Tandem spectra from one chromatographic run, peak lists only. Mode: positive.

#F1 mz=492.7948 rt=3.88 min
mz_values: [86.100, 102.059, 120.082, 187.080, 201.086, 203.140, 225.094, 244.095, 284.122, 310.185, 315.130, 434.258, 468.370, 486.255]
intensity_values: [45, 54, 61, 48, 67, 57, 44, 100, 56, 33, 31, 37, 37, 40]

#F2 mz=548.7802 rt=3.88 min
mz_values: [129.103, 136.078, 159.093, 229.155, 235.144, 256.146, 263.139, 284.140, 344.177, 408.711, 417.713, 418.215, 418.708, 499.248]
intensity_values: [11, 56, 21, 18, 63, 15, 14, 13, 9, 8, 100, 45, 11, 11]

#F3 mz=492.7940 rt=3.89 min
mz_values: [102.057, 201.084, 203.141, 214.128, 231.172, 244.089, 263.140, 284.124, 310.179, 315.123, 363.719, 468.372, 483.791, 487.258]
intensity_values: [54, 34, 61, 31, 46, 100, 27, 73, 29, 34, 37, 34, 24, 22]

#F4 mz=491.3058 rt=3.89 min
mz_values: [86.100, 102.057, 115.057, 141.067, 201.088, 203.139, 231.169, 244.093, 284.119, 315.129, 400.217, 420.253, 420.758, 468.365]
intensity_values: [26, 25, 26, 26, 25, 47, 37, 100, 39, 26, 44, 22, 35, 20]

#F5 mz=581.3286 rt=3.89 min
mz_values: [102.057, 129.104, 186.128, 187.142, 207.126, 226.121, 229.158, 233.149, 237.135, 500.228, 556.782, 578.308, 579.749, 581.328]
intensity_values: [17, 51, 23, 19, 16, 22, 31, 40, 19, 23, 14, 14, 24, 100]

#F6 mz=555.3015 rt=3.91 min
mz_values: [86.101, 197.127, 203.140, 215.138, 235.118, 243.130, 268.165, 440.742, 454.230, 470.291, 477.241, 496.773, 510.776, 555.302]
intensity_values: [33, 29, 100, 81, 44, 32, 19, 25, 31, 19, 34, 20, 29, 22]

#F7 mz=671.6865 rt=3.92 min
mz_values: [120.082, 212.139, 227.104, 263.139, 264.142, 265.141, 318.132, 323.166, 413.200, 457.260, 465.252, 476.929, 586.300, 669.411]
intensity_values: [9, 9, 10, 100, 13, 7, 6, 14, 7, 11, 8, 8, 8, 8]

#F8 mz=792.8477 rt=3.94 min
mz_values: [229.155, 253.111, 298.085, 436.295, 559.222, 601.353, 623.829, 643.318, 682.333, 699.234, 729.967, 749.543, 759.723, 790.814]
intensity_values: [100, 8, 8, 8, 14, 8, 8, 10, 8, 11, 9, 9, 9, 12]

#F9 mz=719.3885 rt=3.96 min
mz_values: [120.085, 169.098, 263.137, 286.175, 287.178, 387.224, 456.245, 607.355, 625.327, 710.376, 716.357, 717.393, 717.717, 719.384]
intensity_values: [7, 15, 7, 100, 29, 17, 9, 11, 6, 6, 5, 9, 9, 29]

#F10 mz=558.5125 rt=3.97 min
mz_values: [157.138, 159.091, 215.140, 223.106, 231.165, 240.134, 251.104, 287.138, 380.147, 398.167, 460.311, 493.236, 497.239, 498.230]
intensity_values: [30, 64, 33, 96, 36, 31, 100, 27, 95, 62, 33, 33, 37, 25]

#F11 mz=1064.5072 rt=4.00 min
mz_values: [407.190, 408.194, 535.248, 623.790, 624.297, 721.854, 722.348, 722.845, 795.367, 874.396, 898.924, 1004.477, 1020.485, 1064.511]
intensity_values: [100, 15, 11, 8, 11, 28, 19, 12, 12, 8, 8, 9, 11, 38]

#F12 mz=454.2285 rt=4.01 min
mz_values: [86.102, 120.083, 132.105, 159.089, 183.148, 197.126, 229.154, 229.215, 230.073, 230.158, 272.163, 343.158, 376.203, 392.684]
intensity_values: [9, 10, 8, 8, 5, 5, 100, 5, 6, 12, 8, 7, 5, 5]

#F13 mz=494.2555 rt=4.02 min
mz_values: [86.100, 110.073, 136.078, 155.085, 197.102, 203.139, 208.071, 225.099, 235.120, 240.170, 318.144, 372.164, 424.705, 425.202]
intensity_values: [21, 37, 20, 33, 20, 25, 20, 100, 23, 21, 14, 20, 44, 28]

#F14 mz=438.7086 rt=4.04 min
mz_values: [110.075, 120.088, 129.106, 136.077, 165.057, 217.135, 225.095, 239.112, 263.142, 349.674, 388.174, 389.166, 395.206, 433.214]
intensity_values: [100, 19, 12, 30, 41, 11, 18, 18, 17, 11, 11, 14, 12, 14]

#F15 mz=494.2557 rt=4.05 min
mz_values: [86.101, 110.074, 136.078, 155.083, 197.104, 203.139, 208.071, 225.098, 235.118, 240.170, 372.166, 410.706, 424.704, 425.205]
intensity_values: [35, 49, 28, 32, 25, 20, 23, 100, 30, 34, 31, 25, 57, 37]

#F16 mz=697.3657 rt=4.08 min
mz_values: [110.077, 242.148, 257.138, 285.134, 353.168, 357.173, 470.296, 529.230, 596.302, 596.794, 652.837, 653.335, 694.799, 697.363]
intensity_values: [10, 10, 15, 17, 12, 10, 12, 10, 13, 10, 14, 10, 10, 100]

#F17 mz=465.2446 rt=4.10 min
mz_values: [86.100, 110.073, 136.076, 155.082, 235.118, 240.171, 257.139, 285.134, 367.191, 381.196, 381.690, 396.159, 414.179, 462.722]
intensity_values: [35, 100, 51, 39, 29, 22, 26, 34, 27, 72, 43, 23, 23, 52]

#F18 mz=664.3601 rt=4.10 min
mz_values: [136.077, 217.080, 245.076, 246.077, 344.143, 401.160, 492.736, 549.279, 549.782, 557.379, 605.828, 606.328, 662.735, 664.362]
intensity_values: [15, 38, 99, 16, 21, 13, 19, 21, 15, 31, 25, 20, 20, 100]

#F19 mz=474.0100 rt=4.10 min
mz_values: [86.103, 136.077, 147.115, 195.091, 225.098, 235.121, 251.099, 253.166, 278.152, 391.232, 400.190, 424.703, 425.211, 467.250]
intensity_values: [27, 95, 100, 29, 69, 46, 31, 100, 88, 45, 27, 29, 39, 26]

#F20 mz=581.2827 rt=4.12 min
mz_values: [110.074, 120.083, 157.136, 159.094, 201.086, 229.151, 247.138, 269.129, 329.162, 448.227, 533.260, 551.264, 554.287, 568.283]
intensity_values: [77, 59, 44, 94, 100, 54, 39, 36, 34, 39, 33, 40, 48, 58]

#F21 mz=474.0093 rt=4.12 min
mz_values: [136.076, 147.118, 155.081, 197.103, 207.087, 215.136, 235.117, 251.102, 253.166, 277.153, 278.150, 368.195, 385.215, 425.213]
intensity_values: [100, 39, 40, 43, 47, 46, 52, 61, 90, 52, 58, 51, 39, 56]

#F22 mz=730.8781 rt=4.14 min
mz_values: [147.116, 202.081, 259.105, 344.190, 356.216, 372.186, 415.253, 571.345, 587.296, 615.351, 621.322, 723.560, 728.359, 730.880]
intensity_values: [16, 19, 44, 16, 15, 60, 22, 18, 22, 17, 14, 13, 23, 100]

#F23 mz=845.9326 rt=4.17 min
mz_values: [229.155, 280.167, 415.253, 416.256, 562.321, 705.290, 721.335, 730.349, 777.883, 786.911, 843.622, 843.908, 844.084, 845.932]
intensity_values: [39, 14, 62, 15, 34, 14, 13, 13, 17, 13, 18, 16, 14, 100]

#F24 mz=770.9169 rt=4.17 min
mz_values: [214.119, 458.182, 459.189, 529.251, 545.732, 557.254, 557.379, 599.302, 656.331, 703.867, 712.382, 712.885, 713.379, 770.911]
intensity_values: [17, 49, 21, 20, 18, 22, 28, 31, 19, 17, 45, 45, 46, 100]

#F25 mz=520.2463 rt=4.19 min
mz_values: [120.084, 136.077, 235.115, 236.118, 237.123, 238.125, 257.139, 263.140, 265.116, 285.133, 382.191, 400.163, 497.217, 520.253]
intensity_values: [13, 27, 20, 5, 100, 17, 6, 23, 23, 10, 10, 8, 8, 5]

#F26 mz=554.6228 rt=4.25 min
mz_values: [184.069, 185.055, 185.161, 202.085, 213.042, 215.135, 229.152, 230.077, 276.134, 277.134, 281.112, 343.154, 517.308, 522.801]
intensity_values: [46, 50, 21, 25, 20, 19, 34, 100, 31, 22, 29, 21, 57, 25]

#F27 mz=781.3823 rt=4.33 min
mz_values: [120.084, 233.164, 245.134, 259.091, 260.094, 263.143, 360.149, 388.151, 406.159, 407.163, 473.240, 519.240, 520.246, 650.281]
intensity_values: [33, 22, 15, 65, 11, 17, 14, 29, 100, 25, 21, 45, 18, 12]

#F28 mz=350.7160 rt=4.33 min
mz_values: [86.099, 86.113, 114.041, 114.068, 146.063, 160.044, 173.069, 174.134, 201.125, 219.120, 229.117, 259.073, 273.811, 342.208]
intensity_values: [12, 9, 26, 13, 11, 100, 12, 9, 14, 10, 21, 13, 9, 9]

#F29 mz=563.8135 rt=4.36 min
mz_values: [102.060, 173.124, 197.124, 275.142, 282.174, 295.149, 303.173, 351.694, 351.718, 375.653, 449.207, 465.888, 529.932, 561.310]
intensity_values: [99, 68, 100, 70, 71, 70, 89, 77, 74, 65, 71, 72, 64, 97]

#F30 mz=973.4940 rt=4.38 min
mz_values: [401.212, 614.336, 643.253, 729.389, 730.399, 756.339, 757.337, 776.063, 817.782, 818.092, 818.417, 855.403, 856.411, 875.467]
intensity_values: [25, 23, 62, 100, 25, 46, 20, 20, 20, 28, 29, 94, 37, 19]

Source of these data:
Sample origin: Homo sapiens
Mass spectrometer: maXis
Preparation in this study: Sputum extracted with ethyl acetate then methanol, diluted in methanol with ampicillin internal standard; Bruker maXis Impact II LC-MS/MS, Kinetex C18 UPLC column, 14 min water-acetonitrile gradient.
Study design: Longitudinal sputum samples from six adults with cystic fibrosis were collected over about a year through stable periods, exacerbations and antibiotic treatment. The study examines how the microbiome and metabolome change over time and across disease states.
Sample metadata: material: sputum; method: Bruker maXis Impact II, C18 reversed-phase LC-MS/MS; extract: ethyl acetate and methanol; clinical group: cystic fibrosis
Dataset: Longitudinal CF Sputum Samples
